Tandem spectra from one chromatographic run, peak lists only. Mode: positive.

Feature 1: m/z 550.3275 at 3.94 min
mass/charge: 89.060; 121.075; 125.098; 133.086; 145.085; 177.113; 184.071; 199.136; 215.126; 216.129; 259.154; 303.180; 347.210; 529.271; 541.320; 547.301; 547.805; 548.291
int: 54; 12; 16; 32; 13; 22; 21; 32; 100; 17; 21; 12; 20; 13; 19; 56; 17; 36

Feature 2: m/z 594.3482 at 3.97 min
mass/charge: 89.060; 101.058; 121.075; 125.094; 133.085; 177.112; 197.120; 199.133; 215.126; 216.128; 303.187; 347.210; 431.255; 479.286; 585.344; 591.328; 591.825; 592.334
int: 23; 14; 17; 12; 21; 27; 11; 17; 100; 16; 12; 12; 11; 11; 15; 91; 24; 42

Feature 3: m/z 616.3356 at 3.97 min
mass/charge: 89.059; 133.086; 215.127; 267.938; 287.951; 331.954; 393.967; 413.973; 415.973; 475.991; 477.992; 540.006; 596.339; 605.342; 613.324; 613.831; 614.350; 616.334
int: 5; 10; 16; 6; 5; 4; 6; 4; 5; 5; 5; 20; 6; 4; 17; 10; 8; 100

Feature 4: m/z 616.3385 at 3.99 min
mass/charge: 89.058; 121.076; 133.087; 177.110; 215.128; 227.923; 246.916; 247.934; 267.939; 331.953; 351.965; 393.967; 475.995; 540.010; 613.324; 613.831; 614.359; 616.333
int: 11; 10; 12; 9; 53; 12; 10; 11; 12; 12; 8; 12; 10; 20; 28; 23; 12; 100

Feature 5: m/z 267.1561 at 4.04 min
mass/charge: 135.117; 137.052; 139.113; 146.051; 147.107; 180.106; 181.890; 182.079; 183.024; 208.142; 209.121; 221.117; 243.259; 246.002; 247.208; 249.147; 249.194; 267.157
int: 6; 7; 5; 9; 6; 6; 6; 7; 8; 8; 6; 7; 7; 7; 6; 9; 9; 100

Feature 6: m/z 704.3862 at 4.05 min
mass/charge: 133.085; 137.055; 184.072; 205.086; 215.135; 292.172; 351.206; 365.195; 369.190; 375.220; 515.215; 552.301; 693.403; 701.376; 701.427; 701.906; 702.411; 704.387
int: 11; 7; 6; 6; 7; 6; 8; 7; 7; 6; 6; 6; 6; 11; 6; 26; 25; 100

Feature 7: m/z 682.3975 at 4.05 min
mass/charge: 177.110; 189.108; 199.132; 215.130; 243.122; 294.146; 353.226; 365.200; 399.256; 539.327; 582.315; 671.384; 673.391; 679.377; 679.865; 679.906; 680.350; 680.398
int: 23; 11; 23; 64; 14; 10; 23; 12; 11; 11; 11; 13; 16; 100; 11; 29; 29; 54

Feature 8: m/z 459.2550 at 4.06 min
mass/charge: 97.065; 149.098; 157.084; 165.122; 187.127; 213.108; 217.144; 227.116; 228.135; 273.168; 283.158; 285.026; 425.263; 443.261; 457.215; 457.249; 457.301; 459.256
int: 2; 2; 3; 2; 3; 2; 2; 3; 2; 2; 2; 4; 3; 5; 5; 5; 3; 100

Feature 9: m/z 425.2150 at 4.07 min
mass/charge: 121.099; 167.113; 173.094; 179.106; 181.122; 183.066; 209.155; 213.151; 245.070; 265.129; 287.173; 370.155; 397.241; 405.253; 407.224; 423.210; 423.237; 425.215
int: 12; 8; 8; 6; 15; 9; 8; 7; 9; 9; 8; 7; 7; 7; 10; 26; 38; 100

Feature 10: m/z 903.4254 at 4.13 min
mass/charge: 209.048; 227.059; 245.069; 245.133; 263.081; 283.084; 301.096; 455.223; 471.191; 472.192; 473.207; 475.232; 900.506; 901.489; 903.424
int: 8; 16; 11; 4; 4; 5; 12; 10; 100; 18; 5; 3; 4; 4; 15

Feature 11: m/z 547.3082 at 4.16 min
mass/charge: 125.099; 153.094; 184.071; 227.135; 289.177; 331.189; 347.146; 349.164; 365.193; 387.227; 389.199; 471.194; 531.289; 532.249; 544.272; 545.273; 545.319; 547.305
int: 7; 9; 13; 7; 7; 8; 7; 8; 10; 7; 8; 8; 7; 8; 12; 17; 27; 100

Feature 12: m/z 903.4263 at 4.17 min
mass/charge: 209.050; 227.059; 245.068; 283.085; 301.096; 471.190; 472.193; 473.197; 903.426
int: 5; 9; 6; 6; 10; 100; 23; 4; 10

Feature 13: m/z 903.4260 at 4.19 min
mass/charge: 209.048; 227.059; 245.069; 263.079; 283.088; 301.095; 455.226; 471.189; 472.194; 473.196; 899.502; 903.428
int: 7; 10; 8; 4; 5; 11; 7; 100; 23; 6; 5; 7

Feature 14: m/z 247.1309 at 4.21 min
mass/charge: 83.052; 119.087; 121.065; 131.055; 131.088; 133.040; 145.100; 151.112; 155.105; 172.109; 184.080; 185.092; 203.085; 225.105; 228.132; 231.131; 233.072; 247.130
int: 7; 8; 8; 10; 6; 8; 7; 6; 8; 9; 10; 7; 10; 8; 12; 11; 7; 100

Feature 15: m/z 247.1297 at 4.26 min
mass/charge: 81.069; 83.053; 95.084; 99.079; 131.093; 133.106; 137.059; 158.996; 180.106; 185.085; 189.093; 192.095; 244.091; 247.129
int: 8; 7; 15; 9; 11; 8; 6; 6; 9; 11; 13; 9; 6; 100

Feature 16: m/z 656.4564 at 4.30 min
mass/charge: 89.060; 123.083; 153.089; 173.089; 199.135; 239.164; 240.166; 292.162; 321.239; 327.211; 401.210; 503.309; 503.336; 653.301; 653.360; 654.330; 654.384; 656.455
int: 38; 41; 61; 43; 86; 75; 55; 56; 40; 44; 48; 39; 40; 84; 100; 49; 85; 82

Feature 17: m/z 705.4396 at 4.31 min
mass/charge: 89.058; 95.051; 165.089; 175.095; 175.110; 199.134; 351.212; 375.175; 375.208; 411.270; 421.228; 445.218; 506.267; 702.373; 702.417; 703.391; 703.881; 705.440
int: 2; 2; 2; 2; 2; 2; 2; 2; 2; 2; 2; 2; 2; 4; 2; 9; 2; 100

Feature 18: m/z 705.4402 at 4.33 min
mass/charge: 107.087; 133.085; 190.079; 199.133; 215.135; 239.166; 271.159; 275.148; 292.154; 299.142; 382.222; 419.193; 702.395; 702.901; 703.336; 703.402; 703.902; 705.439
int: 3; 2; 2; 2; 3; 3; 2; 3; 3; 3; 3; 3; 5; 2; 4; 9; 3; 100

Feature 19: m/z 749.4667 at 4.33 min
mass/charge: 146.093; 184.075; 227.124; 335.185; 375.212; 461.221; 491.248; 516.294; 591.330; 729.372; 730.814; 745.905; 746.380; 746.458; 746.530; 747.344; 747.429; 749.466
int: 2; 3; 3; 3; 3; 3; 3; 4; 3; 2; 3; 2; 3; 4; 2; 5; 11; 100

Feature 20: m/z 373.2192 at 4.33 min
mass/charge: 93.076; 131.085; 144.086; 156.114; 158.100; 161.059; 162.091; 166.065; 199.131; 225.127; 229.144; 243.116; 348.736; 353.290; 358.240; 371.177; 371.237; 373.222
int: 10; 8; 8; 8; 7; 9; 9; 9; 9; 8; 12; 7; 9; 9; 10; 14; 11; 100

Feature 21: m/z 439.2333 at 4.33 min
mass/charge: 81.068; 139.111; 151.097; 156.007; 161.098; 199.136; 227.065; 232.129; 246.148; 279.166; 312.128; 323.190; 332.666; 387.212; 436.277; 437.217; 437.254; 439.233
int: 9; 10; 11; 9; 9; 10; 10; 8; 10; 8; 32; 8; 8; 9; 38; 21; 42; 100

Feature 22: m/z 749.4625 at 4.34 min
mass/charge: 135.115; 155.064; 184.071; 188.065; 215.124; 267.088; 277.171; 303.150; 303.178; 306.142; 307.200; 381.193; 437.219; 479.256; 556.247; 746.405; 747.406; 749.464
int: 3; 3; 4; 3; 3; 4; 3; 3; 3; 3; 3; 3; 4; 3; 3; 4; 14; 100

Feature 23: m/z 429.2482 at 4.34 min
mass/charge: 111.083; 121.099; 125.089; 151.111; 185.116; 195.135; 207.134; 227.060; 245.135; 275.127; 395.289; 396.291; 411.228; 413.223; 413.285; 427.194; 427.239; 429.244
int: 13; 27; 16; 15; 13; 17; 14; 15; 15; 24; 18; 16; 14; 15; 17; 15; 28; 100

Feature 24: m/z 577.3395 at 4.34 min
mass/charge: 89.059; 133.089; 183.099; 213.118; 227.126; 239.165; 255.159; 277.214; 291.164; 339.249; 365.207; 557.316; 559.302; 561.338; 574.331; 574.829; 575.322; 577.337
int: 6; 7; 7; 6; 7; 15; 6; 7; 6; 8; 5; 11; 7; 8; 12; 20; 39; 100

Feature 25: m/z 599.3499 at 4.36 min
mass/charge: 89.060; 125.093; 133.085; 139.080; 151.078; 155.106; 199.128; 223.171; 245.139; 259.086; 275.137; 321.246; 570.341; 579.839; 596.344; 596.841; 597.317; 599.346
int: 7; 7; 9; 8; 7; 8; 10; 6; 8; 6; 8; 9; 8; 6; 33; 40; 31; 100

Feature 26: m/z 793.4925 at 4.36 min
mass/charge: 141.090; 191.105; 199.127; 275.088; 307.156; 349.207; 485.216; 489.719; 549.285; 651.054; 747.378; 773.984; 774.482; 790.336; 790.954; 791.407; 791.468; 793.489
int: 4; 4; 6; 4; 5; 4; 7; 5; 6; 4; 4; 4; 4; 5; 4; 8; 9; 100

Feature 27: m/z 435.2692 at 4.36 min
mass/charge: 93.073; 125.098; 168.141; 209.086; 227.133; 235.126; 245.142; 249.146; 277.180; 341.162; 397.251; 400.267; 417.216; 417.282; 418.259; 433.221; 433.256; 435.271
int: 5; 6; 3; 4; 6; 3; 7; 3; 4; 3; 3; 3; 4; 4; 3; 12; 25; 100

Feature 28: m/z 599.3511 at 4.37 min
mass/charge: 81.068; 89.061; 167.076; 184.068; 199.126; 211.165; 221.151; 245.134; 321.256; 339.253; 439.223; 500.801; 578.361; 596.342; 596.842; 597.290; 597.334; 599.353
int: 8; 13; 7; 8; 7; 8; 7; 15; 8; 9; 7; 8; 7; 40; 33; 21; 21; 100

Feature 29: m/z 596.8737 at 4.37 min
mass/charge: 89.061; 187.135; 209.112; 215.130; 235.090; 239.163; 263.077; 277.212; 295.183; 321.152; 321.242; 405.202; 500.291; 520.297; 578.336; 581.298; 594.333; 595.346
int: 30; 33; 22; 27; 22; 48; 20; 29; 23; 21; 29; 21; 23; 23; 20; 23; 44; 100

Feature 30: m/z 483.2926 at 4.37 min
mass/charge: 83.087; 95.049; 107.088; 125.097; 137.062; 147.106; 153.090; 156.096; 171.095; 179.037; 214.756; 227.122; 261.147; 299.152; 480.256; 481.194; 481.238; 483.294
int: 5; 9; 6; 8; 6; 6; 10; 6; 7; 6; 10; 7; 6; 8; 7; 7; 16; 100

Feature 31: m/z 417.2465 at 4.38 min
mass/charge: 111.078; 127.075; 139.089; 145.100; 165.093; 179.175; 227.116; 227.136; 228.130; 229.140; 313.240; 340.202; 341.199; 351.159; 366.220; 399.239; 415.224; 417.247
int: 6; 10; 7; 8; 12; 6; 9; 12; 7; 7; 6; 7; 8; 7; 8; 23; 20; 100

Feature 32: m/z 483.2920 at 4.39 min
mass/charge: 93.069; 99.045; 107.086; 131.067; 135.081; 167.106; 193.134; 215.134; 227.129; 244.101; 295.150; 299.143; 438.730; 469.245; 481.249; 481.276; 481.318; 483.294
int: 9; 8; 6; 6; 7; 8; 5; 5; 10; 6; 6; 6; 6; 23; 16; 27; 6; 100

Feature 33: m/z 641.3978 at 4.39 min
mass/charge: 89.060; 93.062; 121.102; 163.072; 177.113; 199.129; 201.109; 213.045; 227.131; 293.181; 339.257; 544.320; 637.324; 637.867; 638.312; 638.411; 639.273; 639.316
int: 58; 46; 42; 42; 59; 56; 39; 43; 47; 39; 45; 40; 47; 39; 65; 86; 54; 100

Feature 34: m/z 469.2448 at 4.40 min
mass/charge: 89.061; 111.079; 121.063; 133.087; 155.107; 157.120; 166.101; 207.098; 215.127; 227.134; 435.238; 450.289; 451.250; 466.249; 467.224; 467.263; 467.321; 469.241
int: 7; 3; 3; 5; 3; 3; 3; 3; 3; 4; 5; 4; 3; 3; 7; 14; 5; 100

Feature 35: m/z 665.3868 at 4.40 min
mass/charge: 133.088; 161.093; 171.105; 185.117; 193.119; 199.132; 215.126; 224.099; 239.167; 277.213; 303.161; 339.253; 586.333; 662.383; 662.886; 663.346; 663.408; 665.389
int: 14; 8; 7; 8; 9; 7; 9; 7; 20; 12; 9; 15; 9; 40; 30; 19; 23; 100

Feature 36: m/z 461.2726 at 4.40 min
mass/charge: 95.086; 123.118; 153.093; 171.097; 183.096; 211.136; 212.142; 256.823; 301.149; 303.167; 325.149; 427.279; 429.251; 441.239; 459.195; 459.239; 459.314; 461.273
int: 5; 6; 9; 5; 6; 6; 4; 5; 6; 5; 5; 4; 11; 8; 5; 9; 6; 100

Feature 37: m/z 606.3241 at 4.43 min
mass/charge: 125.095; 171.097; 201.110; 213.115; 215.128; 227.128; 245.137; 349.156; 399.195; 401.217; 415.243; 567.280; 587.317; 603.314; 603.355; 603.827; 604.328; 606.324
int: 12; 10; 30; 11; 39; 33; 25; 14; 13; 13; 11; 12; 22; 28; 16; 15; 21; 100

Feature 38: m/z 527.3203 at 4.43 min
mass/charge: 89.060; 109.070; 109.110; 125.095; 169.115; 209.118; 215.057; 215.130; 249.186; 303.192; 337.166; 371.203; 377.188; 511.281; 511.343; 525.237; 525.277; 527.317
int: 8; 5; 5; 8; 6; 5; 5; 6; 6; 6; 6; 8; 6; 7; 5; 6; 23; 100

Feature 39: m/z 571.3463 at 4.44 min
mass/charge: 83.048; 111.081; 135.079; 149.097; 215.128; 216.134; 267.158; 294.204; 416.217; 421.219; 471.243; 553.334; 555.324; 568.271; 568.802; 569.261; 569.304; 571.344
int: 6; 5; 5; 6; 11; 8; 7; 5; 5; 5; 5; 12; 6; 6; 9; 25; 33; 100

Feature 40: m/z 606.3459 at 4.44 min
mass/charge: 139.074; 157.085; 167.073; 171.100; 201.114; 215.127; 227.128; 245.139; 259.159; 399.205; 411.196; 567.281; 587.301; 591.351; 603.307; 603.347; 603.823; 604.324
int: 47; 42; 48; 70; 71; 62; 92; 42; 31; 29; 40; 100; 29; 29; 75; 67; 35; 54

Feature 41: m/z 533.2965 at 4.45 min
mass/charge: 89.063; 177.106; 187.133; 199.135; 215.125; 227.127; 245.134; 259.167; 369.223; 370.226; 387.240; 497.277; 515.279; 530.299; 531.226; 531.284; 531.347; 533.294
int: 12; 16; 13; 13; 16; 16; 15; 16; 15; 14; 14; 19; 25; 30; 13; 65; 22; 100

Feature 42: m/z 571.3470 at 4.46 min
mass/charge: 95.088; 125.096; 184.076; 215.127; 263.082; 381.155; 415.228; 537.305; 551.350; 553.334; 553.367; 557.342; 563.277; 568.278; 568.329; 569.255; 569.804; 571.346
int: 5; 4; 4; 10; 5; 5; 5; 6; 5; 4; 7; 7; 4; 8; 6; 35; 7; 100

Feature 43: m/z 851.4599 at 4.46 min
mass/charge: 145.097; 168.114; 184.066; 293.226; 317.160; 405.236; 423.201; 473.216; 500.274; 582.651; 605.247; 687.367; 690.323; 795.432; 847.497; 849.393; 849.498; 851.464
int: 3; 3; 3; 4; 4; 3; 3; 3; 3; 3; 3; 3; 4; 3; 8; 6; 7; 100

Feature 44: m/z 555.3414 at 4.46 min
mass/charge: 87.048; 133.084; 157.100; 169.126; 177.113; 187.131; 201.112; 215.128; 229.144; 231.120; 240.159; 255.089; 277.083; 295.167; 535.324; 543.347; 552.302; 553.288
int: 21; 30; 22; 20; 33; 34; 18; 100; 38; 17; 30; 23; 20; 26; 31; 18; 52; 80

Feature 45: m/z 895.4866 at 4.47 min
mass/charge: 215.129; 227.073; 271.151; 364.174; 384.673; 418.223; 481.257; 493.272; 525.223; 527.336; 707.376; 891.487; 891.545; 892.455; 892.521; 893.486; 893.580; 895.486
int: 4; 3; 3; 3; 3; 4; 3; 3; 3; 2; 6; 3; 5; 4; 5; 4; 3; 100

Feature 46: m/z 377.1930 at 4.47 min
mass/charge: 89.060; 101.094; 107.087; 141.092; 147.083; 189.007; 189.090; 191.106; 222.103; 223.141; 259.050; 284.135; 318.135; 361.201; 375.179; 375.207; 375.260; 377.194
int: 11; 7; 9; 9; 7; 8; 11; 8; 7; 11; 7; 7; 7; 8; 11; 7; 11; 100

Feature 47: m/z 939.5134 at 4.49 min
mass/charge: 215.132; 216.129; 224.042; 259.156; 260.157; 413.222; 415.234; 507.239; 519.249; 667.340; 683.400; 935.495; 935.558; 936.526; 936.570; 937.516; 937.568; 939.515
int: 3; 5; 2; 2; 2; 2; 2; 2; 2; 2; 2; 5; 8; 2; 3; 3; 3; 100

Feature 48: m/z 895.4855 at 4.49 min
mass/charge: 177.137; 233.073; 247.098; 302.268; 303.161; 325.120; 420.205; 439.234; 440.213; 494.259; 495.284; 565.304; 698.779; 891.503; 892.464; 893.463; 893.520; 895.484
int: 3; 3; 3; 3; 2; 2; 3; 3; 3; 3; 4; 3; 3; 9; 3; 11; 6; 100

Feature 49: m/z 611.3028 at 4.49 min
mass/charge: 125.094; 133.086; 177.114; 199.141; 215.126; 227.129; 293.210; 337.252; 391.258; 425.223; 437.211; 459.265; 590.326; 593.338; 608.312; 608.348; 609.326; 611.307
int: 10; 19; 11; 11; 13; 10; 9; 13; 10; 11; 12; 9; 14; 10; 13; 10; 45; 100

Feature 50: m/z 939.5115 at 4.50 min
mass/charge: 215.129; 216.127; 246.149; 279.154; 293.133; 485.297; 509.312; 557.276; 653.427; 737.784; 751.411; 935.495; 935.555; 936.516; 936.554; 937.503; 937.571; 939.512
int: 8; 4; 2; 2; 3; 2; 2; 2; 2; 2; 2; 4; 4; 2; 3; 3; 4; 100

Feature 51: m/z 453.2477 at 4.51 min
mass/charge: 109.100; 125.097; 133.086; 153.091; 155.105; 181.125; 189.109; 191.104; 209.114; 227.126; 245.068; 285.010; 295.123; 347.179; 435.246; 439.283; 451.263; 453.247
int: 6; 6; 6; 5; 5; 4; 5; 6; 7; 6; 4; 6; 5; 4; 6; 5; 37; 100

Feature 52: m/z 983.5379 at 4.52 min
mass/charge: 215.126; 259.158; 271.095; 302.093; 304.184; 371.158; 392.351; 529.347; 587.309; 627.276; 691.372; 796.441; 979.588; 980.531; 980.593; 981.504; 981.558; 983.539
int: 6; 2; 2; 2; 2; 2; 2; 3; 2; 2; 2; 2; 6; 2; 2; 4; 4; 100

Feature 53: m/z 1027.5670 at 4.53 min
mass/charge: 215.125; 216.133; 259.149; 347.201; 381.278; 521.201; 529.350; 531.281; 583.296; 839.449; 1022.649; 1023.489; 1023.564; 1023.586; 1023.641; 1024.620; 1025.566; 1027.564
int: 7; 2; 4; 2; 2; 2; 3; 2; 2; 2; 2; 2; 3; 4; 4; 4; 3; 100

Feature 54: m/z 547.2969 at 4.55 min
mass/charge: 87.045; 89.059; 125.095; 133.087; 171.103; 177.114; 215.127; 216.136; 237.150; 259.152; 303.179; 363.219; 527.284; 527.327; 544.288; 544.784; 545.298; 547.293
int: 10; 8; 10; 18; 15; 12; 71; 15; 11; 11; 15; 8; 10; 9; 24; 20; 26; 100

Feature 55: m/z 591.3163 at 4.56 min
mass/charge: 121.074; 125.097; 189.111; 215.126; 216.133; 227.129; 229.145; 303.180; 385.190; 391.227; 571.308; 588.308; 588.397; 588.816; 589.311; 589.352; 589.802; 591.317
int: 5; 7; 4; 33; 5; 8; 4; 4; 4; 4; 6; 15; 4; 7; 16; 14; 7; 100

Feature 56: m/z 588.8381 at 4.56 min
mass/charge: 121.075; 125.096; 167.104; 189.111; 197.119; 215.127; 216.133; 245.074; 245.140; 251.114; 259.159; 347.207; 387.234; 553.339; 571.321; 581.317; 585.293; 587.315
int: 12; 24; 12; 16; 19; 100; 23; 11; 18; 12; 14; 10; 10; 11; 28; 14; 11; 25

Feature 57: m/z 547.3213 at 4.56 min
mass/charge: 128.083; 133.084; 137.060; 207.100; 215.129; 216.135; 240.108; 259.164; 260.158; 287.141; 345.201; 347.212; 485.313; 529.330; 544.298; 544.785; 545.291; 545.342
int: 26; 42; 15; 15; 100; 24; 16; 19; 19; 15; 15; 28; 17; 15; 22; 37; 42; 34

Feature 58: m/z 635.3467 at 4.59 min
mass/charge: 89.059; 125.098; 133.086; 143.108; 171.103; 189.108; 199.130; 215.127; 216.131; 245.138; 259.152; 615.345; 615.848; 619.328; 632.335; 632.845; 633.333; 635.343
int: 6; 4; 5; 3; 6; 3; 4; 51; 6; 3; 5; 6; 7; 3; 23; 18; 18; 100

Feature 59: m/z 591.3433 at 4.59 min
mass/charge: 89.061; 121.078; 125.095; 133.085; 171.100; 215.128; 227.131; 232.124; 259.148; 294.182; 303.178; 347.199; 415.226; 573.332; 588.327; 588.833; 589.314; 589.832
int: 12; 14; 20; 21; 20; 100; 23; 13; 23; 12; 15; 11; 14; 17; 13; 19; 42; 12

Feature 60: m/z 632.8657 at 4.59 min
mass/charge: 89.061; 97.101; 121.077; 125.097; 197.118; 199.132; 215.129; 216.131; 389.217; 415.237; 473.247; 615.348; 616.349; 629.307; 629.362; 630.377; 631.305; 632.857
int: 23; 12; 14; 12; 16; 13; 100; 11; 11; 16; 11; 20; 18; 12; 12; 14; 12; 27
